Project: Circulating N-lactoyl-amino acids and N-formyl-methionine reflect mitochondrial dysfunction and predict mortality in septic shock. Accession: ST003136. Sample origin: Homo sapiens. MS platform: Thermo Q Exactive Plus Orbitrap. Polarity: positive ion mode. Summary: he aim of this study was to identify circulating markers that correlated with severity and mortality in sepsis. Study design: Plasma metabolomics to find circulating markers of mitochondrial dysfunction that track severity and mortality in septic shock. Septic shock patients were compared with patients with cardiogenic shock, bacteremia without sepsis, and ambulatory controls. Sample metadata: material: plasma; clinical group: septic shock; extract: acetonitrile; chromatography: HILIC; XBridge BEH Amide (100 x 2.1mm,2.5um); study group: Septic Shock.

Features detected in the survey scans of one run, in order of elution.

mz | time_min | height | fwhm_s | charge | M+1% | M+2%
363.216 | 1.50 | 3.0e5 | 6 | - | - | -
748.527 | 1.50 | 2.7e5 | 6 | - | - | -
195.639 | 1.50 | 2.6e5 | 6 | - | - | -
778.537 | 1.50 | 2.5e5 | 7 | - | - | -
410.163 | 1.50 | 2.0e5 | 7 | - | - | -
80.050 | 1.50 | 1.9e5 | 5 | - | - | -
106.794 | 1.50 | 1.8e5 | 5 | - | - | -
98.984 | 1.52 | 8.0e5 | 10 | - | - | -
792.553 | 1.52 | 5.4e5 | 9 | 1 | 44 | -
794.567 | 1.52 | 3.7e5 | 7 | 1 | 49 | -
784.508 | 1.52 | 2.8e5 | 7 | - | - | -
424.894 | 1.52 | 2.5e5 | 8 | - | - | -
86.096 | 1.52 | 1.7e5 | 10 | - | - | -
112.111 | 1.52 | 1.3e5 | 8 | - | - | -
764.521 | 1.54 | 8.8e5 | 7 | 1 | 62 | -
84.059 | 1.54 | 7.9e5 | 7 | - | - | -
742.574 | 1.54 | 6.8e5 | 8 | 1 | 52 | -
770.566 | 1.54 | 6.7e5 | 8 | 1 | 46 | -
754.538 | 1.54 | 6.0e5 | 7 | 1 | 33 | -
87.621 | 1.54 | 3.2e5 | 7 | - | - | -
750.543 | 1.54 | 2.5e5 | 8 | - | - | -
752.557 | 1.54 | 1.8e5 | 9 | - | - | -
878.698 | 1.54 | 1.7e5 | 21 | - | - | -
90.289 | 1.54 | 1.6e5 | 8 | - | - | -
800.613 | 1.54 | 1.5e5 | 8 | - | - | -
90.400 | 1.54 | 1.1e5 | 9 | - | - | -
740.522 | 1.56 | 6.5e5 | 7 | 1 | 61 | -
84.730 | 1.56 | 5.7e5 | 7 | - | - | -
704.522 | 1.56 | 5.5e5 | 6 | - | - | -
718.573 | 1.56 | 5.0e5 | 7 | 1 | 51 | -
81.504 | 1.56 | 4.6e5 | 7 | - | - | -
189.639 | 1.56 | 4.5e5 | 8 | - | - | -
431.315 | 1.56 | 2.6e5 | 5 | - | - | -
111.117 | 1.56 | 1.8e5 | 10 | - | - | -
85.840 | 1.56 | 1.7e5 | 5 | - | - | -
189.890 | 1.56 | 1.6e5 | 7 | - | - | -
718.536 | 1.58 | 5.4e5 | 7 | - | - | -
457.176 | 1.58 | 5.1e5 | 3 | - | - | -
135.101 | 1.58 | 4.4e5 | 10 | - | - | -
413.167 | 1.58 | 4.1e5 | 5 | - | - | -
742.537 | 1.58 | 3.1e5 | 7 | - | - | -
90.091 | 1.58 | 2.6e5 | 13 | - | - | -
177.112 | 1.58 | 1.8e5 | 6 | - | - | -
196.144 | 1.58 | 1.3e5 | 7 | - | - | -
162.999 | 1.58 | 1.3e5 | 6 | - | - | -
140.010 | 1.58 | 1.2e5 | 8 | - | - | -
125.000 | 1.60 | 9.3e5 | 13 | - | - | -
195.087 | 1.60 | 9.2e5 | 6 | - | - | -
760.655 | 1.60 | 7.6e5 | 6 | - | - | -
760.641 | 1.60 | 6.2e5 | 5 | - | - | -
716.522 | 1.60 | 5.9e5 | 6 | 1 | 44 | -
720.552 | 1.60 | 4.7e5 | 5 | - | - | -
389.210 | 1.60 | 4.4e5 | 6 | - | - | -
329.232 | 1.60 | 3.5e5 | 5 | - | - | -
184.067 | 1.60 | 3.1e5 | 12 | - | - | -
193.143 | 1.60 | 3.1e5 | 5 | - | - | -
159.101 | 1.60 | 2.6e5 | 6 | - | - | -
86.949 | 1.60 | 2.6e5 | 13 | - | - | -
74.060 | 1.60 | 2.5e5 | 19 | - | - | -
81.617 | 1.60 | 1.4e5 | 6 | - | - | -
197.128 | 1.60 | 1.1e5 | 5 | - | - | -
315.133 | 1.60 | 1.1e5 | 7 | - | - | -
673.527 | 1.62 | 8.5e5 | 5 | 1 | 37 | -
809.649 | 1.62 | 8.0e5 | 6 | - | - | -
483.324 | 1.62 | 7.6e5 | 7 | - | - | -
398.326 | 1.62 | 7.5e5 | 5 | 1 | 26 | -
550.196 | 1.62 | 6.1e5 | 5 | - | - | -
727.574 | 1.62 | 5.9e5 | 5 | 1 | 43 | -
78.173 | 1.62 | 5.5e5 | 5 | - | - | -
757.620 | 1.62 | 5.4e5 | 6 | - | - | -
774.562 | 1.62 | 5.3e5 | 5 | 1 | 47 | -
77.949 | 1.62 | 4.7e5 | 5 | - | - | -
372.310 | 1.62 | 4.6e5 | 5 | - | - | -
366.285 | 1.62 | 4.4e5 | 5 | - | - | -
627.534 | 1.62 | 4.0e5 | 5 | 1 | 45 | -
86.096 | 1.62 | 3.7e5 | 15 | - | - | -
256.299 | 1.62 | 3.1e5 | 5 | - | - | -
410.311 | 1.62 | 3.0e5 | 3 | - | - | -
805.620 | 1.62 | 2.8e5 | 5 | - | - | -
687.542 | 1.62 | 2.7e5 | 3 | - | - | -
391.162 | 1.62 | 2.7e5 | 5 | - | - | -
498.288 | 1.62 | 2.6e5 | 9 | - | - | -
717.588 | 1.62 | 2.4e5 | 6 | - | - | -
720.587 | 1.62 | 2.4e5 | 7 | 1 | 46 | -
647.511 | 1.62 | 2.3e5 | 5 | - | - | -
169.133 | 1.62 | 2.0e5 | 7 | - | - | -
87.622 | 1.62 | 2.0e5 | 7 | - | - | -
75.059 | 1.62 | 2.0e5 | 5 | - | - | -
467.180 | 1.62 | 1.8e5 | 5 | - | - | -
300.134 | 1.62 | 1.6e5 | 32 | - | - | -
753.590 | 1.62 | 1.1e5 | 6 | - | - | -
568.339 | 1.64 | 8.9e5 | 6 | - | - | -
785.648 | 1.64 | 8.2e5 | 6 | - | - | -
370.295 | 1.64 | 7.3e5 | 6 | 1 | 21 | -
783.635 | 1.64 | 5.0e5 | 6 | - | - | -
904.589 | 1.64 | 4.5e5 | 5 | 1 | 70 | -
377.183 | 1.64 | 3.6e5 | 8 | - | - | -
816.621 | 1.64 | 3.2e5 | 18 | - | - | -
157.083 | 1.64 | 3.1e5 | 6 | - | - | -
589.301 | 1.64 | 2.8e5 | 6 | - | - | -
463.163 | 1.64 | 2.7e5 | 5 | - | - | -
781.619 | 1.64 | 2.4e5 | 6 | - | - | -
755.605 | 1.64 | 2.4e5 | 5 | - | - | -
117.091 | 1.64 | 2.1e5 | 9 | - | - | -
570.355 | 1.64 | 2.0e5 | 5 | - | - | -
78.285 | 1.64 | 2.0e5 | 5 | - | - | -
78.061 | 1.64 | 1.9e5 | 5 | - | - | -
799.668 | 1.64 | 1.9e5 | 7 | - | - | -
156.102 | 1.64 | 1.9e5 | 5 | - | - | -
818.637 | 1.64 | 1.7e5 | 15 | - | - | -
330.246 | 1.64 | 1.6e5 | 5 | - | - | -
152.128 | 1.64 | 1.4e5 | 11 | - | - | -
797.654 | 1.64 | 1.2e5 | 5 | - | - | -
380.361 | 1.64 | 1.1e5 | 5 | - | - | -
546.356 | 1.66 | 5.4e5 | 6 | - | - | -
358.294 | 1.66 | 2.6e5 | 5 | - | - | -
602.299 | 1.66 | 2.2e5 | 5 | - | - | -
445.173 | 1.66 | 2.0e5 | 5 | - | - | -
204.086 | 1.66 | 1.9e5 | 6 | - | - | -
140.107 | 1.66 | 1.1e5 | 7 | - | - | -
93.021 | 1.66 | 8.4e4 | 25 | - | - | -
368.279 | 1.68 | 4.3e5 | 5 | - | - | -
958.345 | 1.68 | 3.6e5 | 15 | 1 | 46 | -
510.355 | 1.68 | 3.3e5 | 7 | 1 | 46 | -
356.279 | 1.68 | 2.8e5 | 6 | - | - | -
542.323 | 1.68 | 2.1e5 | 6 | - | - | -
743.291 | 1.68 | 2.0e5 | 6 | - | - | -
104.107 | 1.68 | 1.6e5 | 11 | - | - | -
182.081 | 1.68 | 1.4e5 | 18 | - | - | -
164.070 | 1.68 | 1.2e5 | 11 | - | - | -
961.345 | 1.68 | 8.0e4 | 13 | - | - | -
499.292 | 1.68 | 7.4e4 | 12 | - | - | -
344.279 | 1.70 | 7.9e5 | 5 | - | - | -
115.050 | 1.70 | 6.5e5 | 6 | - | - | -
526.292 | 1.70 | 5.9e5 | 5 | 1 | 26 | -
482.324 | 1.70 | 5.6e5 | 6 | - | - | -
302.215 | 1.70 | 5.6e5 | 6 | - | - | -
502.292 | 1.70 | 5.2e5 | 6 | - | - | -
359.135 | 1.70 | 4.1e5 | 6 | - | - | -
942.349 | 1.70 | 4.1e5 | 7 | 1 | 61 | 55
114.037 | 1.70 | 3.6e5 | 6 | - | - | -
480.309 | 1.70 | 3.4e5 | 5 | 1 | 37 | -
508.376 | 1.70 | 2.2e5 | 5 | - | - | -
136.076 | 1.70 | 2.1e5 | 14 | - | - | -
302.117 | 1.70 | 2.0e5 | 6 | - | - | -
274.118 | 1.70 | 1.1e5 | 5 | - | - | -
478.293 | 1.72 | 5.4e5 | 6 | 1 | 24 | -
376.096 | 1.72 | 2.7e5 | 7 | - | - | -
482.360 | 1.72 | 2.2e5 | 5 | - | - | -
563.228 | 1.72 | 2.0e5 | 36 | - | - | -
829.298 | 1.72 | 1.9e5 | 8 | 1 | 53 | -
434.326 | 1.72 | 8.2e4 | 7 | - | - | -
285.135 | 1.74 | 5.7e5 | 13 | - | - | -
454.292 | 1.74 | 3.1e5 | 6 | - | - | -
468.308 | 1.74 | 2.9e5 | 7 | - | - | -
330.263 | 1.74 | 2.2e5 | 6 | - | - | -
179.128 | 1.74 | 2.1e5 | 14 | - | - | -
340.248 | 1.74 | 1.9e5 | 7 | - | - | -
581.239 | 1.74 | 1.5e5 | 34 | - | - | -
226.098 | 1.74 | 1.2e5 | 13 | - | - | -
312.153 | 1.74 | 9.7e4 | 5 | - | - | -
122.060 | 1.74 | 9.1e4 | 41 | - | - | -
873.773 | 1.74 | 8.9e4 | 31 | - | - | -
898.785 | 1.74 | 8.1e4 | 18 | - | - | -
113.071 | 1.74 | 5.8e4 | 87 | - | - | -
270.125 | 1.76 | 1.3e5 | 6 | - | - | -
132.102 | 1.76 | 1.2e5 | 12 | - | - | -
201.044 | 1.76 | 6.6e4 | 7 | - | - | -
141.102 | 1.76 | 4.6e4 | 11 | - | - | -
199.001 | 1.76 | 4.1e4 | 17 | - | - | -
370.188 | 1.78 | 9.0e5 | 7 | 1 | 14 | -
84.508 | 1.78 | 5.5e5 | 7 | - | - | -
88.076 | 1.78 | 4.4e5 | 96 | - | - | -
87.398 | 1.78 | 3.4e5 | 7 | - | - | -
285.123 | 1.78 | 2.8e5 | 36 | - | - | -
86.950 | 1.78 | 2.7e5 | 7 | - | - | -
184.060 | 1.78 | 1.4e5 | 13 | - | - | -
846.754 | 1.78 | 7.0e4 | 20 | - | - | -
192.105 | 1.78 | 6.8e4 | 7 | - | - | -
284.115 | 1.78 | 6.7e4 | 23 | - | - | -
868.652 | 1.78 | 5.3e4 | 7 | - | - | -
896.768 | 1.78 | 4.5e4 | 12 | - | - | -
340.130 | 1.80 | 4.9e5 | 11 | 1 | 20 | -
102.091 | 1.80 | 4.7e5 | 107 | - | - | -
138.055 | 1.80 | 4.2e5 | 14 | - | - | -
153.078 | 1.80 | 4.0e5 | 13 | - | - | -
874.784 | 1.80 | 3.1e5 | 38 | 1 | 65 | -
365.232 | 1.80 | 2.8e5 | 14 | 1 | 25 | -
280.109 | 1.80 | 2.3e5 | 13 | 1 | 23 | -
310.119 | 1.80 | 2.3e5 | 16 | - | - | -
356.125 | 1.80 | 1.6e5 | 18 | - | - | -
195.113 | 1.80 | 1.3e5 | 11 | - | - | -
334.117 | 1.80 | 1.2e5 | 8 | - | - | -
900.800 | 1.80 | 1.1e5 | 35 | - | - | -
357.156 | 1.80 | 9.3e4 | 14 | - | - | -
154.086 | 1.80 | 9.1e4 | 11 | - | - | -
497.220 | 1.80 | 9.1e4 | 6 | - | - | -
787.662 | 1.80 | 8.4e4 | 17 | - | - | -
850.782 | 1.80 | 6.6e4 | 42 | - | - | -
504.275 | 1.80 | 5.7e4 | 8 | - | - | -
